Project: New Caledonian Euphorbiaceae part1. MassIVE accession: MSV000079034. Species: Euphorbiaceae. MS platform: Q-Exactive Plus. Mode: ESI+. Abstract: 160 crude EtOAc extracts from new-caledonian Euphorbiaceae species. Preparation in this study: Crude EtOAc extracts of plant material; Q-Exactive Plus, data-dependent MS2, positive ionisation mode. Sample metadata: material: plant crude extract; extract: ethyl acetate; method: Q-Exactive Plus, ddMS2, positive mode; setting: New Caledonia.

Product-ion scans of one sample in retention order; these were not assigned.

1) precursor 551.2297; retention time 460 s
strong (>30%): 492.214 491.208 452.221 420.231
medium (5-30%): 551.228 493.219 477.192 465.224 464.221 453.224 447.218 424.226 421.235 405.207
weak (<5%): 505.225 479.243 419.224 57.071

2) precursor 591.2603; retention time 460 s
strong (>30%): 591.260 533.254 531.239
medium (5-30%): 532.243 487.250
weak (<5%): 564.276 563.261 562.221 518.229 515.244 503.198 490.236 488.254 477.226 474.239 473.233 461.232 460.217

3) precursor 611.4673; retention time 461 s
strong (>30%): 159.117 147.117 145.101 135.117 133.101 131.086 121.101 119.086 109.101 107.086 105.070 95.086 93.070 81.070 79.055 69.070 67.055 55.055

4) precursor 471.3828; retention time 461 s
strong (>30%): 149.132 147.117 135.117 133.101 123.117 121.101 119.086 109.101 107.086 95.086 83.086 81.070 69.070
medium (5-30%): 163.148 161.132 97.101 93.070 57.071

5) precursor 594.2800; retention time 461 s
strong (>30%): 534.258 533.255
medium (5-30%): 594.279 535.261 462.236 461.232 460.224
weak (<5%): 505.217

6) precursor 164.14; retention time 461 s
strong (>30%): 164.143 113.964
medium (5-30%): 131.974 90.948 72.938

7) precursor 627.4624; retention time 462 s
strong (>30%): 275.200 149.096 147.117 145.101 133.101 121.101 119.086 109.101 107.086 105.070 95.086 93.070 91.055 81.070 79.055 69.070 67.055 55.055

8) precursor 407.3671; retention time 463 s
strong (>30%): 407.367 201.163 189.164 187.148 175.148 161.132 159.117 137.132 135.117 133.101 123.117 121.101 119.086 109.101 107.086 95.086 81.070 69.070

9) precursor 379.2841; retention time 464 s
strong (>30%): 179.107 161.096 133.101 107.086
medium (5-30%): 180.110 135.117 121.065 109.101 105.070 93.070
weak (<5%): 197.117 123.117 119.086 95.086 81.070 57.071

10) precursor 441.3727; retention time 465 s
strong (>30%): 219.174 177.164
medium (5-30%): 233.190 220.178 191.179 175.148 161.132 149.133 147.117 135.117 133.101 123.117 121.101 119.086 109.102 107.086 95.086 81.070

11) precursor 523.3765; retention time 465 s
strong (>30%): 523.377
medium (5-30%): 355.225
weak (<5%): 356.228 287.198 109.102 95.086 81.070

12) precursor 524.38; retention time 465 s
strong (>30%): 524.379
medium (5-30%): 356.228 355.224 287.198
weak (<5%): 288.202

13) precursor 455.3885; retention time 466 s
strong (>30%): 161.132 149.133 147.117 135.117 133.101 123.117 121.101 119.086 109.102 107.086 95.086 81.070 69.071
medium (5-30%): 203.179 159.117 105.070 93.070 83.086

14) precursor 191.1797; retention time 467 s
strong (>30%): 191.180 135.117 121.102 95.086
medium (5-30%): 149.133 123.117 109.102 107.086 97.102 93.070 83.086 81.070 69.071
weak (<5%): 136.120 122.105 96.089 57.071 55.055

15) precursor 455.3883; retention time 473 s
strong (>30%): 161.133 147.117 135.117 133.101 123.117 121.102 119.086 109.102 107.086 95.086 81.071 69.071
medium (5-30%): 159.117 149.133 105.071 97.102 93.071 83.086

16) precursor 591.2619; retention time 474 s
strong (>30%): 591.263 531.241
medium (5-30%): 532.245
weak (<5%): 563.277 562.225 515.246 503.212 487.250 485.236 477.231 473.237 64.006 64.002

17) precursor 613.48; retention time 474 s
strong (>30%): 161.133 159.117 147.117 145.102 135.117 133.102 131.086 121.102 119.086 109.102 107.086 105.071 95.086 93.071 81.071 79.055 69.071 67.055

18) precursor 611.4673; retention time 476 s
strong (>30%): 173.133 161.133 159.117 147.117 145.101 135.117 133.101 131.086 121.101 119.086 109.101 107.086 105.070 95.086 93.070 81.070 79.055 67.055

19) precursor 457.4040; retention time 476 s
strong (>30%): 135.117 123.117 121.101 109.102 107.086 95.086 81.070 69.071
medium (5-30%): 189.164 163.148 149.133 147.117 137.132 133.101 97.102 93.070 83.086 67.055

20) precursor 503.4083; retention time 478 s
strong (>30%): 163.148 147.117 125.096 123.117 121.101 109.101 107.086 97.101 95.086
medium (5-30%): 201.163 181.158 151.111 135.117 111.081 97.065 93.070 81.070 69.070

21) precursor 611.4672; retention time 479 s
strong (>30%): 161.132 159.117 147.117 145.101 135.117 133.101 131.086 121.101 119.086 109.102 107.086 105.070 95.086 93.070 81.070 79.055 69.071 67.055

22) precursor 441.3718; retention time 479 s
strong (>30%): 161.132 149.132 147.117 135.117 133.101 123.117 121.101 109.101 107.086 95.086 83.086 81.070 69.070
medium (5-30%): 189.163 163.148 137.132 119.085 93.070

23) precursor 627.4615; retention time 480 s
strong (>30%): 219.174 119.086 95.086 93.070 81.070 67.055
medium (5-30%): 145.101 135.117 133.101 131.086 121.101 109.101 107.086 105.070 91.055 79.055 69.071 57.034

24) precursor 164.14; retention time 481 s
strong (>30%): 164.143 113.964
medium (5-30%): 131.974 90.948 72.938

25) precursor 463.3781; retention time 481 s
strong (>30%): 445.368 179.070 177.091 139.075 137.060 83.086 69.071 57.071
medium (5-30%): 417.373 403.358 167.070 165.055 151.075 109.101 97.102 95.086 81.070 71.086

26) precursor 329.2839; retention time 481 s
strong (>30%): 311.273 163.148 161.133 149.132 147.117 135.117 133.101 123.117 121.101 119.086 109.101 109.065 107.086 95.086 93.070 81.070 69.070
medium (5-30%): 175.148

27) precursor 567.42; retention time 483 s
strong (>30%): 197.133 183.117 173.133 171.117 159.117 157.101 147.117 145.101 143.086 133.101 131.086 121.102 119.086 107.086 105.070 95.086 93.070 81.071

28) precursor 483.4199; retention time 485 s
strong (>30%): 135.117 125.096 123.117 121.101 109.101 107.086 97.102 95.086 83.086 81.070 69.071
medium (5-30%): 161.132 149.133 147.117 133.101 119.086 89.060 55.055

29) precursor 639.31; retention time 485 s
strong (>30%): 561.277 560.274
medium (5-30%): 620.294 589.271 588.268 559.271 550.291 532.234 516.246 504.248 500.216 486.237 475.240 474.236 473.232 460.218 311.294 283.263

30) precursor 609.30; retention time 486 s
strong (>30%): 549.277 548.274
medium (5-30%): 609.298 547.272 462.236 461.229 460.222
weak (<5%): 576.269

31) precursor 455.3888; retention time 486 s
strong (>30%): 161.132 147.117 135.117 133.101 123.117 121.101 119.086 109.101 107.086 95.086 83.086 81.070 69.071
medium (5-30%): 149.132 97.102 93.070 57.071 55.055

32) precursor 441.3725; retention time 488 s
strong (>30%): 441.373 109.101 95.086
medium (5-30%): 203.179 189.163 161.132 149.132 147.117 135.117 133.101 127.112 123.117 121.101 119.086 107.086 83.086 81.070 69.070

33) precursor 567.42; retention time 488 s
strong (>30%): 197.132 183.117 173.132 171.117 159.117 157.101 145.101 133.101 131.086 121.101 119.086 109.101 107.086 105.070 95.086 95.049 93.070 81.070

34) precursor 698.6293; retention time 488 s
strong (>30%): 280.263 262.253 95.086 81.070 60.045
medium (5-30%): 298.273 133.101 121.101 119.086 109.101 107.086 105.070 97.101 93.070 83.086 69.070 67.055 57.071

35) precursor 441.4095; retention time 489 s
strong (>30%): 123.117 121.101 109.101 107.086 95.086 81.070
medium (5-30%): 191.179 179.143 163.148 161.132 149.132 147.117 137.132 135.117 133.101 119.086 83.086 69.071

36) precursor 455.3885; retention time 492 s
strong (>30%): 135.117 123.117 121.101 109.102 107.086 95.086 83.086 81.070 69.071
medium (5-30%): 203.180 201.164 161.133 149.133 147.117 133.101 119.086 97.102 93.070

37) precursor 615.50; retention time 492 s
strong (>30%): 259.206 161.133 147.117 145.101 135.117 133.101 121.101 119.086 109.102 107.086 105.070 95.086 93.070 83.086 81.070 79.055 69.071 67.055

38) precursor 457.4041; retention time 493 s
strong (>30%): 123.117 121.102 109.102 107.086 95.086 81.070 69.071
medium (5-30%): 163.148 149.133 147.117 137.133 135.117 133.101 97.102 93.070 83.086 67.055 57.071

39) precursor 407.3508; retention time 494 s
strong (>30%): 179.107 161.096 135.117 133.101 123.044 109.102 107.086 95.086 83.086 81.070 71.086 69.071 57.071
medium (5-30%): 151.112 123.117 121.102 93.070 69.034

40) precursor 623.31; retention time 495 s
strong (>30%): 563.293 562.290
medium (5-30%): 623.313 594.276 561.289 534.255 474.238 462.236 461.230 460.222

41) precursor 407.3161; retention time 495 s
strong (>30%): 179.107 161.096 133.101 107.086
medium (5-30%): 180.110 135.117 123.117 123.044 121.101 121.065 109.101 105.070 95.086 93.070 81.070 71.086 69.071 57.071

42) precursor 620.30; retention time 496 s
strong (>30%): 561.286
medium (5-30%): 593.274 533.252 461.234 460.225 459.218
weak (<5%): 473.234

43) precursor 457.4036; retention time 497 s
strong (>30%): 123.117 121.101 109.101 107.086 95.086 81.070 69.070
medium (5-30%): 163.148 161.133 149.132 147.117 137.133 135.117 133.101 97.101 93.070 83.086 57.071

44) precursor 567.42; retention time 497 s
strong (>30%): 173.132 171.117 159.117 157.101 147.117 145.101 143.085 133.101 131.085 121.101 119.086 109.101 107.086 105.070 95.086 95.049 93.070 81.070

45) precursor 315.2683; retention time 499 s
strong (>30%): 315.268 297.258 189.164 187.148 177.127 161.132 147.117 135.117 133.101 121.101 119.086 109.101 107.086 95.086 81.070
medium (5-30%): 159.117 149.132 123.117

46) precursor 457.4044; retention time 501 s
strong (>30%): 123.117 109.101 95.086 81.070
medium (5-30%): 189.164 177.164 175.148 161.132 149.132 147.117 137.132 135.117 133.101 121.101 107.086 93.070 83.086 69.071

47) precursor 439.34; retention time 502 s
strong (>30%): 439.339 123.117 109.101 95.086
medium (5-30%): 189.164 163.148 161.132 149.132 147.117 135.117 133.101 121.101 119.086 107.086 93.070 83.086 81.070 69.070

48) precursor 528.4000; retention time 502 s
strong (>30%): 528.395
weak (<5%): 243.120 89.060

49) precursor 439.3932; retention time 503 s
strong (>30%): 123.117 109.101 95.086 81.070
medium (5-30%): 177.164 163.148 161.133 149.133 147.117 137.132 135.117 133.101 121.101 119.086 107.086 83.086 69.070 67.055

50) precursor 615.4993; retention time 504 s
strong (>30%): 161.132 147.117 145.101 135.117 133.101 121.101 119.086 109.101 107.086 105.070 95.086 93.070 89.060 83.086 81.070 79.055 69.071 67.055

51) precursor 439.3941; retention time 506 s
strong (>30%): 135.117 123.117 121.101 109.102 107.086 95.086 81.071 69.071
medium (5-30%): 163.148 161.133 159.117 149.133 147.117 133.101 119.086 97.102 93.071 83.086

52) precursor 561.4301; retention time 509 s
strong (>30%): 101.072 59.061
medium (5-30%): 63.888 60.045
weak (<5%): 109.102 95.086 81.071

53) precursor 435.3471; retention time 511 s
strong (>30%): 153.055 151.075 137.060 97.101 95.086 83.086 81.070 71.086 69.070 63.897 57.071
medium (5-30%): 193.086 165.091 125.060 111.117 109.101 85.102 55.055

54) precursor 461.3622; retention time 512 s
strong (>30%): 311.294 187.112 173.096 151.075 137.060 127.039 109.101 97.102 95.086 85.102 83.086 81.070 71.086 69.070 57.071
medium (5-30%): 183.065 111.117 55.055

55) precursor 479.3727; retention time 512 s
strong (>30%): 129.055 127.075 101.060 85.102 71.086 57.070
medium (5-30%): 177.163 163.148 149.132 135.117 121.101 109.101 107.086 97.101 95.086 83.086 81.070 69.070

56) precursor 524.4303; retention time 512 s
strong (>30%): 129.054 127.075 101.060 85.102 71.086 57.070
medium (5-30%): 177.164 163.148 149.132 135.117 121.101 109.101 107.086 97.101 95.086 83.086 81.070 69.070

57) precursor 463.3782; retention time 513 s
strong (>30%): 139.075 127.076 85.102 71.086 57.071
medium (5-30%): 417.374 177.091 125.060 123.117 123.081 111.117 109.102 109.065 97.102 95.086 83.086 81.070 69.071

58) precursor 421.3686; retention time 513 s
strong (>30%): 139.075 95.086 83.086 81.070 69.071
medium (5-30%): 403.357 207.138 195.138 181.123 179.107 153.091 141.055 123.117 123.081 109.102 97.102 71.086 57.071

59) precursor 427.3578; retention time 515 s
strong (>30%): 83.086 69.070
medium (5-30%): 427.353 165.091 149.132 147.117 135.117 123.117 121.101 109.101 107.086 97.102 95.086 93.070 81.070 71.086 57.071 55.055

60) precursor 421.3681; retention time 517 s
strong (>30%): 139.075 97.102 95.086 83.086 81.070 69.071 57.071
medium (5-30%): 403.358 207.138 195.138 181.122 123.117 111.117 109.101 89.060 71.086 63.894 55.055

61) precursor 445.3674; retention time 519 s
strong (>30%): 417.373 151.075 137.060 83.086 71.086 69.070 57.071
medium (5-30%): 399.363 193.122 175.112 165.091 109.101 109.065 97.101 95.086 85.102 81.070 55.055

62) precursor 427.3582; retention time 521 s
strong (>30%): 165.091 149.132 137.133 135.117 123.117 121.101 109.102 107.086 95.086 81.070 69.071
medium (5-30%): 205.195 147.117 133.101 119.086 97.102 93.070 83.086

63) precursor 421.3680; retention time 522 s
strong (>30%): 161.132 139.075 133.101 123.117 121.101 109.101 107.086 97.102 95.086 89.060 85.102 83.086 81.070 71.086 69.070 57.071 55.055
medium (5-30%): 119.086

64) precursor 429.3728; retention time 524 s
strong (>30%): 429.372 175.111 167.070 165.091 109.101 97.101 95.086 83.086 81.070 71.086 69.070 57.071
medium (5-30%): 411.363 163.112 159.116 123.117 85.101 55.055

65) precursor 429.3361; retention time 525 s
strong (>30%): 215.106 205.085 201.091 173.096 167.070 165.091 109.101 97.101 95.086 83.086 81.070 71.086 69.070 57.071 55.055
medium (5-30%): 187.111 159.080 123.117

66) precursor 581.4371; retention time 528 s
strong (>30%): 173.132 171.117 159.117 157.101 147.117 145.101 135.117 133.101 131.086 121.101 119.086 109.101 107.086 105.070 95.086 93.070 81.071
medium (5-30%): 143.086

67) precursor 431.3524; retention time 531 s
strong (>30%): 167.070 57.071
medium (5-30%): 311.295 207.101 193.086 189.091 179.071 165.091 151.075 109.101 97.101 95.086 85.102 83.086 81.070 71.086 69.070 55.055

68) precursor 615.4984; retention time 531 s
strong (>30%): 135.117 133.101 121.101 119.086 109.101 107.086 95.086 93.070 89.060 83.086 81.070 69.070 67.055
medium (5-30%): 159.117 149.133 147.117 123.117 79.055

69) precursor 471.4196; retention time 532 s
strong (>30%): 135.117 123.117 121.101 109.101 107.086 95.086 81.070 69.070
medium (5-30%): 163.148 149.132 137.132 119.086 97.101 93.070 83.086 67.055 57.070 55.055

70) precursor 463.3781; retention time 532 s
strong (>30%): 445.367 177.091 139.075 137.060 97.101 83.086 69.070 57.071
medium (5-30%): 403.357 179.070 165.054 151.075 125.060 111.117 95.086 85.102 81.070 71.086

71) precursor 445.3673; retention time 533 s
strong (>30%): 179.070 177.091 165.091 165.055 139.075 137.060 97.101 95.086 83.086 81.070 71.086 69.070 57.071
medium (5-30%): 151.075 111.117 109.101 107.086 85.102

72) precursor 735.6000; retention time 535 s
strong (>30%): 236.149
medium (5-30%): 496.364 478.352 475.382 474.379 457.371 456.368 237.152 144.102 58.066
weak (<5%): 497.367

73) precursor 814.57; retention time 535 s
strong (>30%): 536.274 535.271
medium (5-30%): 534.263 507.278 462.237 461.233
weak (<5%): 537.278 508.280 447.217

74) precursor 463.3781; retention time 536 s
strong (>30%): 403.356 179.070 177.091 151.075 139.075 137.060 125.060 97.101 95.086 83.086 81.070 71.086 69.070 57.070
medium (5-30%): 417.373 109.101 107.085 85.102
